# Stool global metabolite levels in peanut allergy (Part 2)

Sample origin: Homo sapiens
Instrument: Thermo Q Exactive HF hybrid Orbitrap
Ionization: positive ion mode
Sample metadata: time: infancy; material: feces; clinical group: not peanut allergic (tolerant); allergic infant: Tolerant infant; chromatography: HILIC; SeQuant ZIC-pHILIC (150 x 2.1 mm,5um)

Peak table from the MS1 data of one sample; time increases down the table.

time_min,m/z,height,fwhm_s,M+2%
17.91,121.089,2.0e5,9,-
17.95,121.041,2.8e5,10,-
17.95,138.122,1.3e5,6,-
17.97,121.090,2.2e5,5,-
17.97,138.063,2.1e5,9,-
17.97,121.042,2.0e5,4,-
17.97,177.088,1.1e5,11,-
17.99,70.066,1.4e5,15,-
18.01,171.150,1.5e5,37,-
18.03,86.097,2.7e5,6,-
18.05,171.113,1.4e5,9,-
18.12,121.090,1.6e5,11,-
18.14,117.103,1.9e5,23,-
18.14,138.121,1.6e5,14,-
18.14,121.042,1.4e5,8,-
18.16,146.981,2.1e5,38,-
18.16,138.063,1.4e5,8,-
18.18,121.042,1.4e5,8,-
18.20,138.120,1.1e5,5,-
18.20,121.089,1.0e5,5,-
18.22,90.092,3.5e5,31,-
18.25,123.041,8.3e5,597,-
18.25,169.098,2.8e5,23,-
18.25,162.132,1.2e5,15,-
18.25,162.929,1.1e5,12,-
18.27,171.150,1.5e5,21,-
18.27,120.973,1.2e5,39,14
18.29,171.113,1.6e5,22,-
18.31,121.041,1.1e5,5,-
18.33,120.103,1.9e5,36,-
18.33,138.121,1.2e5,6,-
18.46,118.087,5.4e5,630,-
18.46,146.981,2.5e5,60,-
18.46,138.062,1.0e5,10,-
18.52,169.098,2.3e5,9,-
18.57,138.121,1.1e5,20,-
18.68,178.108,1.0e5,14,-
18.72,76.077,5.3e5,32,-
18.77,97.992,4.5e5,96,-
18.77,123.595,2.8e5,21,-
18.77,169.098,2.1e5,27,-
18.83,122.007,1.1e5,38,13
18.87,137.985,2.8e5,73,-
18.90,168.947,3.9e5,56,-
18.90,95.061,3.3e5,34,-
18.90,202.922,1.6e5,49,-
18.98,202.922,1.0e5,11,-
19.01,171.113,1.6e5,39,-
19.01,123.056,1.5e5,32,-
19.05,255.096,2.2e5,36,-
19.05,147.145,1.2e5,18,-
19.07,255.098,2.3e5,31,-
19.20,147.081,2.4e5,16,-
19.20,132.086,1.5e5,9,-
19.25,147.145,2.4e5,12,-
19.25,180.045,1.2e5,18,-
19.27,146.118,3.3e5,6,-
19.27,129.103,1.7e5,20,-
19.27,213.098,1.5e5,27,-
19.27,231.068,1.0e5,38,-
19.31,191.103,8.2e5,14,-
19.31,358.199,2.6e5,23,-
19.31,358.202,2.6e5,22,-
19.31,148.110,2.2e5,19,-
19.31,214.090,1.2e5,20,-
19.33,132.141,2.0e5,15,-
19.33,213.099,2.0e5,31,-
19.33,137.104,1.4e5,19,-
19.39,191.077,8.5e5,27,-
19.39,234.078,2.0e5,46,-
19.39,74.061,1.5e5,264,-
19.39,231.070,1.1e5,33,-
19.46,133.111,2.1e5,27,-
19.46,234.076,1.9e5,42,-
19.46,180.160,1.0e5,33,-
19.48,97.992,3.7e5,23,-
19.52,132.140,1.2e5,5,-
19.54,168.947,1.3e5,8,-
19.56,146.118,2.1e5,26,-
19.56,132.086,1.1e5,9,-
19.63,99.092,1.8e5,25,-
19.65,128.071,3.0e5,26,-
19.65,171.150,1.7e5,87,-
19.67,102.092,3.6e5,29,-
19.76,169.097,1.4e5,23,-
19.95,88.076,1.5e5,170,-
19.95,122.007,1.0e5,48,-
19.97,162.930,1.3e5,11,-
20.06,146.981,2.9e5,67,-
20.06,202.922,1.9e5,24,-
20.15,202.922,1.6e5,10,-
20.24,101.116,4.4e5,49,-
20.24,175.161,1.1e5,13,-
20.30,104.108,5.6e5,5,-
20.30,90.056,4.5e5,345,-
20.30,146.118,2.1e5,5,-
20.30,145.134,1.5e5,21,-
20.34,171.113,2.3e5,263,-
20.37,176.117,2.1e5,22,-
20.39,169.098,3.0e5,122,-
20.39,171.150,2.5e5,226,-
20.39,162.930,1.7e5,30,-
20.39,180.160,1.3e5,60,-
20.43,184.125,4.4e5,22,-
20.43,175.077,1.1e5,14,-
20.45,213.099,1.4e5,58,-
20.45,186.944,1.3e5,56,-
20.45,120.973,1.1e5,23,-
20.56,180.045,2.2e5,43,-
20.58,162.930,1.3e5,13,-
20.71,236.184,2.0e5,33,-
20.82,120.973,1.1e5,20,-
20.91,133.098,2.2e5,98,-
21.06,147.113,1.7e5,54,-
21.11,120.973,1.7e5,39,-
21.11,186.945,1.2e5,16,-
21.31,137.984,4.0e5,341,-
21.51,146.981,3.2e5,334,-
21.51,213.099,1.3e5,74,-
21.84,132.113,4.1e5,28,-
22.10,132.114,1.7e5,9,-
22.12,213.099,1.1e5,18,-
22.24,162.930,1.6e5,191,-
22.24,120.973,1.4e5,49,-
22.37,74.061,1.4e5,18,-
22.39,213.099,1.2e5,20,-
22.72,122.007,1.3e5,130,-
22.74,202.922,3.2e5,267,-
22.74,120.973,1.3e5,105,-
22.74,186.945,1.2e5,175,-
22.76,74.061,1.3e5,12,-
22.85,145.109,2.0e5,25,-
22.88,180.160,1.1e5,107,-
22.92,213.099,1.6e5,53,-
22.92,74.061,1.4e5,13,-
22.92,122.007,1.2e5,95,-
22.92,234.078,1.1e5,114,-
22.94,149.118,1.0e5,39,-
23.07,236.184,3.0e5,118,-
23.14,164.067,6.5e5,407,-
23.44,74.061,1.4e5,79,-
23.51,143.040,1.1e5,54,-
23.53,213.099,1.4e5,16,-
23.67,143.040,1.1e5,10,-
23.75,102.067,1.2e5,22,-
23.78,213.099,1.4e5,14,-
24.02,180.045,2.0e5,166,-
24.02,162.930,1.5e5,18,-
24.06,236.184,3.2e5,65,-
24.06,119.040,1.1e5,97,-
24.26,213.099,1.9e5,41,-
24.35,236.184,3.2e5,24,-
24.35,162.930,1.4e5,58,-
24.45,74.061,1.3e5,9,-
24.54,143.040,1.5e5,136,-
24.54,180.160,1.0e5,123,-
24.58,97.992,5.9e5,482,-
24.74,234.078,1.0e5,29,-
24.81,213.099,1.7e5,67,-
24.92,172.083,3.3e5,42,-
25.13,234.918,1.4e5,29,-
25.15,234.077,1.2e5,30,-
25.46,234.078,1.4e5,35,-
25.54,234.918,1.9e5,39,-
25.54,202.922,1.5e5,27,-
25.54,106.972,1.4e5,40,-
25.54,74.061,1.3e5,67,-
25.54,251.159,1.2e5,242,-
25.57,251.161,1.3e5,251,-
25.89,234.078,1.4e5,8,-
26.04,234.077,1.5e5,18,-
26.06,146.981,2.2e5,95,-
26.24,234.918,2.7e5,54,-
26.32,105.043,1.5e5,55,-
26.34,106.972,3.1e5,39,-
26.41,234.078,1.5e5,30,-
26.43,116.082,1.2e5,35,-
26.43,180.160,1.1e5,67,-
26.71,236.184,3.8e5,134,-
26.71,143.040,1.6e5,33,-
26.71,234.918,1.5e5,10,-
26.73,213.099,1.7e5,53,-
26.73,74.061,1.3e5,189,-
26.80,202.922,1.9e5,23,-
26.80,234.078,1.5e5,16,-
27.01,202.922,1.8e5,21,-
27.03,119.040,1.5e5,42,-
27.03,234.077,1.4e5,17,-
27.12,213.099,1.7e5,24,-
27.12,119.040,1.6e5,17,-
27.14,234.078,1.2e5,19,7
27.16,143.040,1.9e5,33,-
27.32,184.920,1.7e5,11,-
27.34,86.909,4.2e5,23,-
27.39,200.894,1.2e5,16,-
27.43,213.099,1.3e5,23,-
27.57,122.946,1.7e5,45,-
27.57,180.160,1.1e5,23,-
27.62,94.947,1.1e5,8,-
27.64,162.900,5.0e5,31,-
